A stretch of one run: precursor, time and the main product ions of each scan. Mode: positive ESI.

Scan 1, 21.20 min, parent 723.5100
184.050 / 0.203
185.007 / 0.023
582.543 / 0.036
598.706 / 0.025
599.569 / 0.307
607.516 / 0.032
608.319 / 0.109
625.502 / 0.149
663.573 / 0.632
664.456 / 1.000
665.190 / 0.070
705.745 / 0.034
706.493 / 0.029

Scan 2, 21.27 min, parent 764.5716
280.327 / 0.028
361.296 / 0.036
378.294 / 1.000
387.334 / 0.458
404.331 / 0.147
623.593 / 0.063
746.661 / 0.131

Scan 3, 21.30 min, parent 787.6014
184.020 / 1.000
185.019 / 0.212
186.030 / 0.058
504.288 / 0.023

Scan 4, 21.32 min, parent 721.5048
184.073 / 1.000
185.077 / 0.295
186.078 / 0.153

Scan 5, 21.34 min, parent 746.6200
184.044 / 1.000
185.050 / 0.138
603.548 / 0.044
604.625 / 0.054
605.541 / 0.460
728.638 / 0.113

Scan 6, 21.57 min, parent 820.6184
184.015 / 1.000
526.374 / 0.084
637.559 / 0.042
679.478 / 0.021
760.583 / 0.187
761.557 / 0.441

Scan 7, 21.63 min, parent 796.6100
184.052 / 1.000
185.089 / 0.166
186.111 / 0.038
526.360 / 0.038
527.351 / 0.075
528.445 / 0.022
613.616 / 0.030
736.608 / 0.065
737.554 / 0.132

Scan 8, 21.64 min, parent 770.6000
184.021 / 0.631
504.374 / 0.033
530.459 / 0.025
564.536 / 0.027
629.549 / 0.292
709.511 / 0.076
710.545 / 1.000
711.505 / 0.479

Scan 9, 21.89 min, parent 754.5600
361.262 / 0.155
362.270 / 0.253
363.265 / 0.149
392.305 / 0.675
393.294 / 1.000
394.291 / 0.529
613.624 / 0.026
735.614 / 0.057
736.568 / 0.304

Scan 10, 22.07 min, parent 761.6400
184.042 / 1.000
185.039 / 0.329
186.193 / 0.122
743.698 / 0.226

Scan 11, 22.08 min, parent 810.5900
146.982 / 0.702
184.073 / 1.000
467.253 / 0.035
605.550 / 0.390
626.574 / 0.074
627.532 / 0.946
750.569 / 0.089
751.524 / 0.696
810.599 / 0.498

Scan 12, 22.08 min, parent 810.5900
184.091 / 0.038
627.553 / 0.211
750.916 / 0.160
751.583 / 1.000

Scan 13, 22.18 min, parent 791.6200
125.000 / 0.035
184.073 / 1.000
185.077 / 0.307
186.078 / 0.185
187.081 / 0.022

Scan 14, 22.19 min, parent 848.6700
184.016 / 1.000
665.564 / 0.034
789.579 / 0.243
790.629 / 0.526

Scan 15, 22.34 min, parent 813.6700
184.031 / 1.000
185.007 / 0.247
186.075 / 0.063
794.702 / 0.067
795.629 / 0.160

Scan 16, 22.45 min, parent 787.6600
184.015 / 1.000
185.002 / 0.165
186.025 / 0.037
768.699 / 0.024
769.646 / 0.130

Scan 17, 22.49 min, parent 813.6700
184.059 / 1.000
185.077 / 0.222
186.087 / 0.095
628.681 / 0.026
753.579 / 0.043
755.590 / 0.078
794.867 / 0.053
795.679 / 0.177

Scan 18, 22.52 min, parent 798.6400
184.077 / 1.000
184.903 / 0.025
615.698 / 0.029
655.693 / 0.060
656.671 / 0.151
657.645 / 0.815
738.672 / 0.085
739.590 / 0.180

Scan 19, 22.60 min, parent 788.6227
183.986 / 1.000
185.032 / 0.164
186.080 / 0.036
648.632 / 0.024
664.544 / 0.070
665.571 / 0.129
745.561 / 0.023
746.564 / 0.128
771.679 / 0.041

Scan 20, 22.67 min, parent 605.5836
299.204 / 0.789
300.284 / 0.033
345.382 / 0.039
346.305 / 0.674
569.608 / 0.056
570.545 / 0.897
588.500 / 1.000

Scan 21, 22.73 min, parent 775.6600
184.098 / 1.000
185.098 / 0.283
186.082 / 0.113
650.762 / 0.030
651.722 / 0.036
756.788 / 0.034
757.723 / 0.203

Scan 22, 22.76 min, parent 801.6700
184.056 / 1.000
185.072 / 0.251
186.127 / 0.079
414.302 / 0.025
759.526 / 0.047
782.758 / 0.055
783.735 / 0.201

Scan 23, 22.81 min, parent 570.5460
121.053 / 0.042
123.051 / 0.074
125.078 / 0.028
135.051 / 0.069
136.985 / 0.062
149.094 / 0.051
151.068 / 0.034
163.080 / 0.038
172.195 / 0.024
177.174 / 0.041
207.245 / 0.045
225.127 / 0.439
226.172 / 0.034
254.221 / 0.265
271.261 / 0.111
272.205 / 1.000
273.284 / 0.056
280.857 / 0.026
283.271 / 0.029
284.270 / 0.033
286.294 / 0.026
297.262 / 0.024
299.195 / 0.359
300.312 / 0.035
328.276 / 0.143
514.552 / 0.034
534.655 / 0.021
551.563 / 0.403
552.548 / 0.500

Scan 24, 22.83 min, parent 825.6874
184.048 / 1.000
185.079 / 0.029
642.675 / 0.025
765.792 / 0.021
766.595 / 0.163
807.695 / 0.198

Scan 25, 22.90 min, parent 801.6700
184.012 / 1.000
185.005 / 0.222
186.009 / 0.051
782.813 / 0.056
783.641 / 0.159

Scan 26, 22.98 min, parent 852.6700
184.062 / 1.000
185.040 / 0.227
186.093 / 0.065
669.636 / 0.023
792.671 / 0.063
793.663 / 0.167

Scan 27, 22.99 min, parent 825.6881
184.052 / 1.000
185.023 / 0.112
765.640 / 0.060
766.651 / 0.096
796.436 / 0.025
807.742 / 0.052

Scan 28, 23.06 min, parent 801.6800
184.009 / 1.000
184.990 / 0.127
186.080 / 0.031
782.708 / 0.054
783.665 / 0.115

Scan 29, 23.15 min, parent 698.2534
147.066 / 0.094
149.045 / 0.514
167.055 / 0.093
207.032 / 0.132
209.012 / 0.039
221.084 / 1.000
225.043 / 0.698
227.023 / 0.024
239.095 / 0.392
281.051 / 0.380
295.103 / 0.333
299.062 / 0.333
313.114 / 0.038
341.018 / 0.021
355.069 / 0.099
369.122 / 0.137

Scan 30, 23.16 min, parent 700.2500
144.010 / 0.024
147.065 / 0.107
149.045 / 0.726
150.044 / 0.066
151.041 / 0.108
167.055 / 0.118
207.032 / 0.135
208.033 / 0.034
209.011 / 0.031
209.030 / 0.042
221.084 / 1.000
222.084 / 0.269
223.080 / 0.327
225.043 / 0.742
226.042 / 0.213
227.039 / 0.255
239.095 / 0.417
240.096 / 0.070
241.091 / 0.129
281.051 / 0.270
282.051 / 0.138
283.048 / 0.197
295.103 / 0.172
296.104 / 0.074
297.100 / 0.127
299.061 / 0.297
300.062 / 0.125
301.058 / 0.166
313.111 / 0.036
315.121 / 0.026
355.069 / 0.054
357.068 / 0.074
369.122 / 0.056
370.128 / 0.041
371.120 / 0.071
579.354 / 0.025

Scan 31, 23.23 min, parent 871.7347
269.160 / 0.040
688.215 / 0.098
688.918 / 0.198
689.661 / 0.033
729.955 / 0.033
762.059 / 0.027
787.755 / 0.071
788.398 / 0.117
795.551 / 0.103
812.630 / 0.189
813.767 / 1.000
843.154 / 0.079
852.742 / 0.048

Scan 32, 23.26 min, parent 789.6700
184.064 / 1.000
185.053 / 0.197
186.080 / 0.072
770.720 / 0.054
771.713 / 0.194

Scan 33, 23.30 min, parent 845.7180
90.936 / 0.025
91.874 / 0.022
104.107 / 0.149
105.109 / 0.023
123.979 / 0.023
132.035 / 0.023
165.041 / 0.034
174.008 / 0.023
184.073 / 1.000
185.078 / 0.104
255.254 / 0.025
268.131 / 0.116
378.084 / 0.027
400.730 / 0.030
423.753 / 0.027
443.488 / 0.025
485.427 / 0.030
506.277 / 0.027
510.511 / 0.029
753.238 / 0.027
761.057 / 0.031

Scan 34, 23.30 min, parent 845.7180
184.106 / 0.999
268.128 / 1.000
269.101 / 0.060
460.481 / 0.061
461.391 / 0.098
465.715 / 0.129
473.734 / 0.062
519.462 / 0.051
531.001 / 0.085
549.531 / 0.035
562.530 / 0.080
589.651 / 0.097
606.539 / 0.036
630.731 / 0.058
631.652 / 0.054
632.939 / 0.067
638.501 / 0.089
659.807 / 0.050
660.589 / 0.090
683.704 / 0.041
755.767 / 0.033
761.701 / 0.488
768.481 / 0.077
774.438 / 0.071
775.074 / 0.056
786.489 / 0.115
787.637 / 0.303
789.552 / 0.203
790.371 / 0.151
803.611 / 0.054
809.491 / 0.066
813.768 / 0.117
816.349 / 0.381
826.934 / 0.074
827.834 / 0.493
837.287 / 0.345

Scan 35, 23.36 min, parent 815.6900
184.082 / 1.000
185.075 / 0.281
186.102 / 0.099
797.852 / 0.300

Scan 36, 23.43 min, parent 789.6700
184.087 / 1.000
185.055 / 0.234
186.049 / 0.067
770.806 / 0.048
771.723 / 0.187

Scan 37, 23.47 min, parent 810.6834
146.982 / 0.181
184.073 / 0.432
587.595 / 0.027
605.608 / 0.025
626.585 / 0.727
627.588 / 1.000
750.577 / 0.292
751.580 / 0.448

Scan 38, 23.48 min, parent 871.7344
184.019 / 0.133
185.093 / 0.115
250.267 / 0.037
268.117 / 0.106
283.320 / 0.037
307.379 / 0.025
487.558 / 0.024
520.831 / 0.033
528.190 / 0.056
576.741 / 0.029
595.208 / 0.040
600.605 / 0.028
607.533 / 0.021
632.601 / 0.108
633.667 / 0.054
686.661 / 0.062
688.650 / 0.280
689.884 / 0.186
731.630 / 0.096
745.274 / 0.024
769.802 / 0.025
785.714 / 0.034
787.842 / 0.162
795.772 / 0.533
800.610 / 0.028
810.668 / 0.024
811.785 / 0.066
812.696 / 0.533
813.658 / 1.000
819.645 / 0.031
835.670 / 0.070
836.638 / 0.036
851.586 / 0.045
853.767 / 0.097

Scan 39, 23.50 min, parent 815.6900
184.036 / 1.000
185.043 / 0.290
186.052 / 0.091
797.710 / 0.287

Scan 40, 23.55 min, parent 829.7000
184.037 / 1.000
185.013 / 0.290
186.029 / 0.087
786.525 / 0.021
811.745 / 0.305

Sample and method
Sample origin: Homo sapiens
MS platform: LTQ Velos ETD
Study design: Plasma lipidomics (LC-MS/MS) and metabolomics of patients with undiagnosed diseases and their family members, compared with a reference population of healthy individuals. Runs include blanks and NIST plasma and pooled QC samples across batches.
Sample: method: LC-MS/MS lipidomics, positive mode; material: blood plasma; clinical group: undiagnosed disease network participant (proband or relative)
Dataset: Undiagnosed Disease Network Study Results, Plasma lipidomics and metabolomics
